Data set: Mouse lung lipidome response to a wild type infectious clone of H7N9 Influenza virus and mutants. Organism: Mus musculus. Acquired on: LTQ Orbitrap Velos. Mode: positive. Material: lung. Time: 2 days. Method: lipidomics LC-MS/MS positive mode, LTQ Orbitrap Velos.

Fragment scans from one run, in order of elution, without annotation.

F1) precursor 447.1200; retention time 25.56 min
• 107.8999 / 3
• 147.1157 / 4
• 149.0447 / 40
• 150.0427 / 6
• 151.0415 / 12
• 167.0551 / 5
• 225.0455 / 6
• 227.0379 / 7
• 238.0032 / 3
• 241.7848 / 3
• 259.0107 / 5
• 326.9854 / 8
• 341.0158 / 15
• 342.0160 / 11
• 343.0155 / 69
• 344.9924 / 5
• 359.0278 / 23
• 360.0289 / 22
• 361.0263 / 100
• 431.0883 / 5
• 445.1075 / 5

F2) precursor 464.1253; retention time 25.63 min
• 99.0843 / 3
• 113.1378 / 3
• 137.1773 / 3
• 157.0821 / 4
• 171.1233 / 3
• 310.2668 / 10
• 334.3263 / 4
• 401.2946 / 8
• 404.3846 / 7
• 405.2923 / 5
• 406.2597 / 5
• 407.2573 / 4
• 408.1350 / 8
• 419.2148 / 49
• 421.2594 / 3
• 428.3558 / 3
• 429.2340 / 4
• 445.5000 / 26
• 446.3134 / 65
• 447.1178 / 100

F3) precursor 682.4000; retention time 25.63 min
• 133.0857 / 4
• 165.0310 / 31
• 184.0729 / 3
• 229.0978 / 4
• 241.0621 / 12
• 297.1250 / 20
• 353.1872 / 100
• 393.0854 / 5
• 525.1630 / 8
• 525.2265 / 13
• 581.2148 / 15
• 581.2892 / 43
• 637.3432 / 53

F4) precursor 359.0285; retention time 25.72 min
• 123.1154 / 17
• 169.1247 / 9
• 177.1877 / 9
• 211.1201 / 8
• 215.1710 / 10
• 224.0797 / 9
• 233.2476 / 8
• 235.2068 / 9
• 245.2565 / 9
• 255.2012 / 11
• 257.1323 / 11
• 269.2571 / 9
• 270.8109 / 17
• 278.2591 / 12
• 283.1086 / 15
• 295.2828 / 11
• 296.1895 / 46
• 299.1530 / 58
• 301.2052 / 12
• 313.2401 / 38
• 314.2106 / 100
• 315.0782 / 17
• 317.0755 / 15
• 323.1750 / 26
• 324.0956 / 8
• 327.0569 / 13
• 341.2287 / 85
• 342.2830 / 39

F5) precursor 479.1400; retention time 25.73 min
• 110.0621 / 5
• 123.1385 / 5
• 193.1689 / 4
• 213.0050 / 9
• 217.1991 / 4
• 293.2455 / 4
• 327.2901 / 11
• 329.1330 / 4
• 334.2028 / 4
• 339.2097 / 7
• 341.3411 / 5
• 361.3171 / 6
• 365.2360 / 9
• 381.2253 / 6
• 391.2981 / 4
• 407.2742 / 4
• 412.3062 / 6
• 416.2606 / 9
• 418.4725 / 5
• 419.2317 / 27
• 421.1674 / 28
• 423.1921 / 21
• 433.4216 / 9
• 434.3487 / 27
• 443.3987 / 10
• 449.6871 / 4
• 461.1774 / 100
• 462.3097 / 11

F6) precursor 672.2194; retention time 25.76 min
• 237.0655 / 25
• 281.1148 / 7
• 297.1397 / 5
• 299.0701 / 4
• 355.1375 / 20
• 367.2560 / 6
• 371.2782 / 6
• 399.3365 / 7
• 507.1933 / 5
• 531.4010 / 37
• 532.3386 / 4
• 573.4718 / 4
• 574.5685 / 8
• 577.1645 / 29
• 584.5200 / 7
• 591.4985 / 7
• 595.1243 / 18
• 609.1108 / 100
• 609.8427 / 7
• 611.7549 / 4
• 612.4510 / 8
• 613.2787 / 5
• 614.4911 / 4
• 627.2060 / 5
• 637.2759 / 8
• 640.5284 / 4
• 654.3460 / 30
• 655.4666 / 22

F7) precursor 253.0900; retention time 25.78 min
• 123.0860 / 5
• 151.1404 / 6
• 153.0165 / 4
• 168.9967 / 6
• 177.2267 / 6
• 192.9387 / 10
• 194.9838 / 54
• 197.0359 / 8
• 207.1682 / 11
• 209.2129 / 3
• 210.9532 / 72
• 212.1583 / 6
• 216.1220 / 4
• 217.1311 / 15
• 235.1454 / 100
• 236.1589 / 8

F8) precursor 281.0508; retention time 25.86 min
• 105.0536 / 3
• 123.0578 / 5
• 139.1439 / 4
• 149.0860 / 3
• 155.1236 / 5
• 165.0910 / 4
• 167.1805 / 3
• 169.1017 / 4
• 170.1194 / 3
• 193.1115 / 5
• 197.1177 / 4
• 207.0026 / 8
• 221.1731 / 12
• 222.9767 / 8
• 225.1317 / 5
• 235.1592 / 13
• 239.2982 / 4
• 239.9824 / 4
• 245.1840 / 24
• 253.1672 / 4
• 263.1714 / 100
• 264.2018 / 11

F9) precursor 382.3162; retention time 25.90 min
• 103.0543 / 100
• 175.0157 / 55
• 337.1978 / 27
• 341.1505 / 7
• 364.2318 / 27
• 365.2775 / 9

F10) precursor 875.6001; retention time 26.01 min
• 576.5616 / 6
• 584.3292 / 7
• 591.3997 / 3
• 688.4437 / 5
• 689.6509 / 7
• 690.7720 / 35
• 703.6031 / 5
• 734.4803 / 3
• 745.6268 / 3
• 746.6877 / 3
• 761.5597 / 15
• 788.5323 / 10
• 789.4427 / 3
• 815.4869 / 7
• 817.5941 / 100
• 831.6487 / 4
• 857.5959 / 51
• 858.6187 / 9
• 864.1127 / 6

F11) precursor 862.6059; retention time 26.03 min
• 120.9664 / 14
• 169.8736 / 3
• 184.0731 / 72
• 207.9977 / 100
• 219.1744 / 8
• 336.1922 / 10
• 359.9320 / 4
• 498.2970 / 4
• 555.6884 / 3
• 655.5635 / 23
• 677.5443 / 18
• 764.3691 / 3
• 774.8195 / 3
• 775.5255 / 15
• 854.2784 / 3

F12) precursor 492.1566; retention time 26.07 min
• 141.0915 / 5
• 289.0959 / 4
• 320.2972 / 4
• 338.3241 / 14
• 429.2150 / 5
• 447.3380 / 100
• 473.6601 / 7
• 474.3713 / 53
• 475.2951 / 3

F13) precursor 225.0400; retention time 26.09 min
• 95.0631 / 3
• 98.9980 / 4
• 111.0994 / 10
• 123.1254 / 6
• 140.9992 / 5
• 147.1102 / 9
• 151.0072 / 9
• 155.0662 / 8
• 165.1885 / 17
• 169.1463 / 7
• 179.1237 / 34
• 182.9974 / 35
• 189.0826 / 19
• 197.1328 / 9
• 207.1007 / 86
• 208.1796 / 6
• 208.9482 / 100

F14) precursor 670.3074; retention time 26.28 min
• 505.0301 / 8
• 572.5182 / 5
• 607.4614 / 4
• 613.5554 / 7
• 614.3192 / 46
• 652.6104 / 15
• 653.3220 / 100

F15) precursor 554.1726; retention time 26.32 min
• 123.0616 / 4
• 198.9938 / 34
• 311.3185 / 100
• 312.1917 / 5
• 373.1471 / 4
• 403.1850 / 7
• 424.4861 / 12
• 431.1695 / 10
• 449.1741 / 6
• 451.3834 / 6
• 454.1783 / 4
• 467.2945 / 4
• 473.3512 / 16
• 490.8117 / 4
• 491.5102 / 39
• 492.5583 / 5
• 493.4148 / 4
• 494.5800 / 10
• 496.3127 / 11
• 508.4820 / 11
• 509.4871 / 46
• 510.1685 / 4
• 518.1849 / 8
• 519.4272 / 10
• 522.3057 / 5
• 535.5230 / 23
• 536.3705 / 47
• 537.3352 / 26

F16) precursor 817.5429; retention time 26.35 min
• 107.0493 / 5
• 163.1119 / 25
• 184.0730 / 46
• 185.0765 / 5
• 203.1422 / 4
• 207.1746 / 6
• 219.1740 / 100
• 280.1277 / 5
• 336.1910 / 23
• 364.1862 / 5
• 386.1697 / 10
• 492.2134 / 12
• 498.2907 / 5

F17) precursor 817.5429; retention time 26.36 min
• 184.0789 / 7
• 470.2057 / 4
• 543.3917 / 3
• 576.2410 / 60
• 582.3572 / 7
• 599.3621 / 11
• 604.3421 / 4
• 630.7880 / 4
• 632.4253 / 100
• 660.4886 / 4
• 676.6511 / 3
• 688.3738 / 20
• 705.5009 / 10
• 761.4496 / 65
• 772.5397 / 4
• 799.4457 / 17
• 800.6445 / 5

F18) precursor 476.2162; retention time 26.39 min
• 346.1828 / 3
• 355.0650 / 10
• 370.9968 / 100
• 395.1353 / 3
• 402.2700 / 7
• 413.2866 / 9
• 416.4100 / 4
• 418.3711 / 3
• 420.2633 / 5
• 431.2774 / 7
• 458.3408 / 17
• 459.2799 / 24

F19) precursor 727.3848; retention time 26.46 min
• 369.1763 / 10
• 370.2296 / 10
• 447.1944 / 3
• 607.6729 / 4
• 629.6061 / 15
• 653.3104 / 16
• 654.3875 / 100
• 655.0718 / 3
• 669.3872 / 80
• 709.4124 / 6

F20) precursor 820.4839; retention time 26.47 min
• 103.9976 / 6
• 113.0588 / 6
• 137.0965 / 6
• 184.0731 / 100
• 190.8661 / 5
• 212.8837 / 6
• 244.2329 / 6
• 280.2720 / 5
• 313.2729 / 15
• 367.3226 / 7
• 377.0148 / 5
• 426.3155 / 6
• 447.3225 / 6
• 660.0244 / 6
• 696.3942 / 6
• 755.8145 / 6

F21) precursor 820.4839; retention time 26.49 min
• 184.0482 / 5
• 313.3780 / 3
• 564.6358 / 4
• 627.1110 / 5
• 634.5958 / 5
• 635.5945 / 30
• 679.5245 / 9
• 719.5673 / 3
• 730.3066 / 4
• 732.4331 / 4
• 733.5083 / 14
• 736.0142 / 3
• 760.6929 / 6
• 761.5294 / 10
• 762.8273 / 6
• 770.4104 / 4
• 773.4922 / 66
• 774.3890 / 3
• 775.5703 / 4
• 777.4308 / 4
• 784.4648 / 5
• 785.6113 / 4
• 788.5939 / 5
• 789.4646 / 100
• 790.4054 / 6
• 801.6725 / 8
• 802.6323 / 40
• 803.6016 / 7

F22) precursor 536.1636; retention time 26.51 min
• 104.1071 / 5
• 147.0653 / 4
• 149.0448 / 54
• 167.0553 / 11
• 221.0842 / 13
• 223.0633 / 10
• 225.0428 / 4
• 239.0946 / 6
• 281.0512 / 82
• 299.0617 / 100
• 326.9646 / 5
• 341.0177 / 11
• 344.9761 / 23
• 359.0281 / 17
• 415.0367 / 48

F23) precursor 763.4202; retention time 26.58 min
• 111.0917 / 17
• 184.0732 / 100
• 185.0770 / 14
• 191.1426 / 6
• 192.1450 / 4
• 277.1798 / 6
• 578.5244 / 4

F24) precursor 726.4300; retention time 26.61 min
• 150.9824 / 3
• 184.0728 / 16
• 344.2101 / 3
• 364.9995 / 4
• 369.1823 / 100
• 447.1689 / 24
• 513.2273 / 4
• 546.0007 / 4
• 555.2317 / 3
• 621.3148 / 4
• 653.3336 / 6

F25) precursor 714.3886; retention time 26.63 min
• 181.0258 / 31
• 184.0732 / 17
• 189.0311 / 5
• 227.0464 / 7
• 245.0935 / 11
• 283.1089 / 14
• 313.1196 / 40
• 369.1826 / 100
• 501.1429 / 5
• 557.2052 / 47
• 613.2681 / 54
• 669.3317 / 15

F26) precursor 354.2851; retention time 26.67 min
• 103.0543 / 100
• 175.0681 / 72
• 266.9795 / 17
• 309.2145 / 6
• 336.3547 / 10
• 337.2374 / 38

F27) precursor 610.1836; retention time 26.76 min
• 149.0447 / 16
• 167.0557 / 4
• 221.0838 / 26
• 239.0945 / 12
• 266.9986 / 5
• 281.0507 / 13
• 285.0093 / 28
• 299.0614 / 17
• 344.9761 / 4
• 355.0694 / 100
• 400.9843 / 12
• 415.0361 / 11
• 418.9950 / 6

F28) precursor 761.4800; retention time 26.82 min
• 184.0962 / 100
• 185.1105 / 10
• 219.0814 / 25
• 281.0893 / 21
• 282.0434 / 17
• 283.0802 / 30
• 355.0936 / 10
• 410.0957 / 14
• 429.2099 / 9
• 430.1854 / 9
• 431.0950 / 11
• 497.3906 / 7
• 505.2574 / 20
• 506.1628 / 20
• 547.9692 / 10
• 575.5488 / 8
• 576.5583 / 52
• 589.6010 / 15
• 604.2820 / 17
• 663.5894 / 11
• 698.4323 / 95
• 701.7018 / 9
• 702.4780 / 12
• 715.7902 / 7
• 716.4368 / 87
• 725.5258 / 13
• 743.5374 / 67
• 744.4216 / 8

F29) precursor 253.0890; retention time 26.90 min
• 111.1521 / 3
• 123.1021 / 6
• 137.1125 / 3
• 147.1416 / 3
• 165.1675 / 4
• 169.0627 / 6
• 175.0480 / 6
• 193.1319 / 17
• 194.9842 / 47
• 195.8709 / 4
• 197.1245 / 10
• 207.2242 / 5
• 211.0200 / 82
• 211.8674 / 4
• 217.2678 / 20
• 235.1677 / 100

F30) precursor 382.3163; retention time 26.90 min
• 103.0754 / 100
• 105.9661 / 3
• 119.0700 / 4
• 301.0740 / 3
• 320.8417 / 4
• 364.2054 / 5
• 364.3310 / 4

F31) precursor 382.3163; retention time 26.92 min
• 103.0546 / 100
• 175.0208 / 60
• 319.3177 / 9
• 322.1771 / 4
• 322.9763 / 3
• 337.1436 / 29
• 339.0670 / 3
• 346.3281 / 5
• 347.3305 / 3
• 364.2332 / 38
• 365.2597 / 18

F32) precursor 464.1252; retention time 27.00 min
• 113.0031 / 4
• 177.2120 / 3
• 309.3188 / 3
• 390.2122 / 5
• 401.2618 / 6
• 403.4061 / 8
• 404.3385 / 12
• 405.3323 / 3
• 419.1968 / 53
• 421.3495 / 3
• 427.3837 / 5
• 428.4430 / 13
• 431.1385 / 4
• 445.3658 / 55
• 446.3431 / 99
• 447.0850 / 100
• 447.8883 / 8

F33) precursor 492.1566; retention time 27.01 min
• 141.1271 / 4
• 429.3040 / 5
• 432.3137 / 4
• 447.2839 / 100
• 473.5397 / 8
• 474.4096 / 27
• 475.4012 / 4

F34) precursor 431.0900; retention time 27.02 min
• 98.9842 / 29
• 149.0447 / 32
• 150.0437 / 5
• 151.0414 / 10
• 167.0552 / 6
• 208.9527 / 11
• 210.9497 / 5
• 225.0426 / 4
• 311.2939 / 6
• 326.9848 / 5
• 341.0175 / 15
• 342.0182 / 15
• 343.0154 / 69
• 359.0284 / 21
• 360.0289 / 21
• 361.0258 / 100
• 431.0869 / 16

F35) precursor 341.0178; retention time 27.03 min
• 95.0856 / 3
• 109.1012 / 2
• 209.0784 / 1
• 285.2782 / 1
• 324.9866 / 44
• 341.0178 / 100

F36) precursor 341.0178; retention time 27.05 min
• 81.1019 / 19
• 95.1110 / 7
• 109.1083 / 10
• 123.1156 / 8
• 137.0933 / 12
• 193.1382 / 10
• 211.1194 / 9
• 213.0278 / 11
• 227.2308 / 11
• 253.0978 / 7
• 263.1556 / 12
• 267.2527 / 19
• 269.2172 / 10
• 280.2418 / 17
• 281.2539 / 82
• 282.9803 / 12
• 285.2717 / 19
• 295.1967 / 20
• 296.2386 / 9
• 297.2281 / 10
• 299.2751 / 42
• 305.2513 / 27
• 306.3512 / 11
• 313.3792 / 8
• 322.2487 / 30
• 323.1891 / 100
• 324.9230 / 89
• 326.0444 / 66

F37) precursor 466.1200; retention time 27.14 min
• 155.0102 / 6
• 294.3153 / 100
• 312.3259 / 53
• 392.2917 / 12
• 448.3183 / 37

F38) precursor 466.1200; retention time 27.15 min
• 294.3264 / 5
• 312.3222 / 31
• 403.3162 / 3
• 421.4635 / 12
• 447.5397 / 9
• 448.3538 / 100
• 449.1935 / 10

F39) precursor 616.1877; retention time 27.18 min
• 239.1763 / 11
• 311.2662 / 8
• 333.2938 / 9
• 341.3557 / 9
• 348.1400 / 10
• 357.2757 / 10
• 359.0701 / 12
• 360.0978 / 9
• 392.2789 / 59
• 453.2885 / 8
• 481.2239 / 17
• 493.4309 / 9
• 517.3232 / 11
• 518.2163 / 11
• 535.4871 / 11
• 539.0836 / 13
• 542.2993 / 12
• 553.0562 / 49
• 555.6017 / 9
• 558.3508 / 13
• 570.6072 / 11
• 571.4253 / 12
• 572.6972 / 9
• 573.5153 / 11
• 598.3987 / 100
• 599.4005 / 49
• 607.2042 / 51
• 608.0687 / 40

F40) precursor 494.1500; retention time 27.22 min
• 151.0945 / 6
• 184.0872 / 12
• 195.2490 / 7
• 219.1680 / 6
• 233.1708 / 8
• 238.9342 / 5
• 304.2948 / 7
• 344.1828 / 7
• 364.3514 / 7
• 391.3761 / 6
• 395.3588 / 6
• 406.0534 / 8
• 415.2935 / 5
• 416.0602 / 10
• 420.3116 / 7
• 430.4988 / 11
• 431.3381 / 44
• 434.4138 / 7
• 435.3238 / 12
• 436.2361 / 5
• 448.4377 / 19
• 449.2613 / 97
• 450.1227 / 11
• 458.5093 / 14
• 475.4107 / 25
• 476.3539 / 100
• 477.2743 / 20
• 478.1467 / 6

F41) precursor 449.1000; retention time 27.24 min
• 139.0490 / 3
• 154.9876 / 3
• 193.1940 / 3
• 238.2918 / 4
• 289.1942 / 4
• 290.2458 / 5
• 308.3085 / 6
• 309.3272 / 4
• 316.2065 / 7
• 353.1761 / 3
• 361.2267 / 3
• 368.2557 / 4
• 375.3047 / 4
• 386.3622 / 6
• 389.2872 / 12
• 391.3339 / 14
• 392.3409 / 4
• 393.2224 / 31
• 395.3941 / 4
• 403.4532 / 13
• 404.3939 / 19
• 405.3021 / 7
• 413.4533 / 7
• 417.1381 / 4
• 431.2345 / 100
• 432.2517 / 7
• 433.1948 / 21

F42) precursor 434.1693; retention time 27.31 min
• 98.9841 / 12
• 163.0603 / 11
• 237.0789 / 100
• 346.0136 / 4
• 362.0253 / 4
• 364.0235 / 6

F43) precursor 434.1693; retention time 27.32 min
• 237.0471 / 28
• 322.9754 / 3
• 385.0926 / 100
• 415.9226 / 5
• 417.0374 / 33

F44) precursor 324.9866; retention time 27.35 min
• 109.1092 / 4
• 123.0750 / 7
• 127.1343 / 3
• 137.1023 / 4
• 181.0997 / 4
• 191.1555 / 7
• 193.1110 / 3
• 195.0382 / 4
• 197.2319 / 3
• 213.1227 / 5
• 223.1766 / 4
• 237.1712 / 3
• 261.1531 / 3
• 264.3254 / 5
• 265.0838 / 11
• 267.1150 / 3
• 268.0508 / 5
• 269.1979 / 6
• 280.1755 / 11
• 281.0948 / 15
• 282.3036 / 8
• 283.1956 / 7
• 289.2029 / 14
• 293.1567 / 4
• 297.2513 / 3
• 306.3509 / 17
• 307.2265 / 100
• 308.1821 / 7

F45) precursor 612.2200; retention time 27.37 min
• 149.0446 / 29
• 167.0549 / 5
• 221.0841 / 30
• 222.0843 / 10
• 223.0796 / 9
• 237.0788 / 25
• 239.0945 / 16
• 241.0910 / 6
• 257.1733 / 5
• 267.0000 / 5
• 281.0513 / 18
• 282.0519 / 4
• 283.0487 / 10
• 285.0093 / 28
• 286.0099 / 13
• 287.0066 / 22
• 299.0612 / 26
• 300.0625 / 6
• 301.0590 / 15
• 346.9734 / 5
• 355.0696 / 73
• 356.0704 / 39
• 357.0671 / 100
• 400.9832 / 6
• 402.9817 / 22
• 415.0346 / 8
• 417.0352 / 11
• 420.9934 / 7

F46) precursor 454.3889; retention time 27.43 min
• 95.0399 / 7
• 134.9816 / 100
• 391.1915 / 66
• 409.3706 / 25
• 436.2258 / 17
• 437.3073 / 11

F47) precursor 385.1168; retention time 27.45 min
• 103.0754 / 4
• 149.0448 / 13
• 163.0604 / 100
• 167.0556 / 3
• 181.0709 / 26
• 237.0792 / 5
• 281.0511 / 20
• 297.0463 / 4
• 299.0617 / 22
• 324.3260 / 26
• 385.1170 / 3

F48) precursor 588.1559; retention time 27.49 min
• 187.1943 / 16
• 239.2787 / 16
• 253.1559 / 21
• 320.2192 / 22
• 349.1722 / 17
• 401.3552 / 24
• 451.0657 / 27
• 463.5410 / 18
• 465.2765 / 16
• 477.2845 / 33
• 489.3563 / 21
• 490.3574 / 30
• 491.4985 / 15
• 493.1138 / 33
• 496.1967 / 16
• 499.4011 / 21
• 503.1489 / 50
• 507.4303 / 21
• 511.5096 / 15
• 514.0887 / 18
• 524.3882 / 23
• 525.5029 / 54
• 528.3941 / 57
• 530.2723 / 59
• 543.1910 / 48
• 569.6490 / 68
• 570.4471 / 100
• 571.4721 / 52

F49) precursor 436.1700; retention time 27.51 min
• 236.9941 / 11
• 238.0127 / 6
• 239.0229 / 17
• 372.9939 / 3
• 386.1309 / 4
• 387.0720 / 100
• 391.2301 / 93
• 417.3417 / 6
• 418.3935 / 16
• 419.1294 / 32

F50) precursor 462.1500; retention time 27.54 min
• 399.2187 / 18
• 417.3260 / 10
• 444.9976 / 100

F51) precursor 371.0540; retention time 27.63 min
• 128.9721 / 14
• 147.0095 / 13
• 194.9900 / 22
• 241.0397 / 17
• 259.1735 / 48
• 294.9903 / 8
• 311.1106 / 14
• 325.2602 / 6
• 326.3004 / 5
• 328.9946 / 100
• 329.9392 / 4
• 353.1168 / 34
• 354.2750 / 4
• 355.0995 / 78
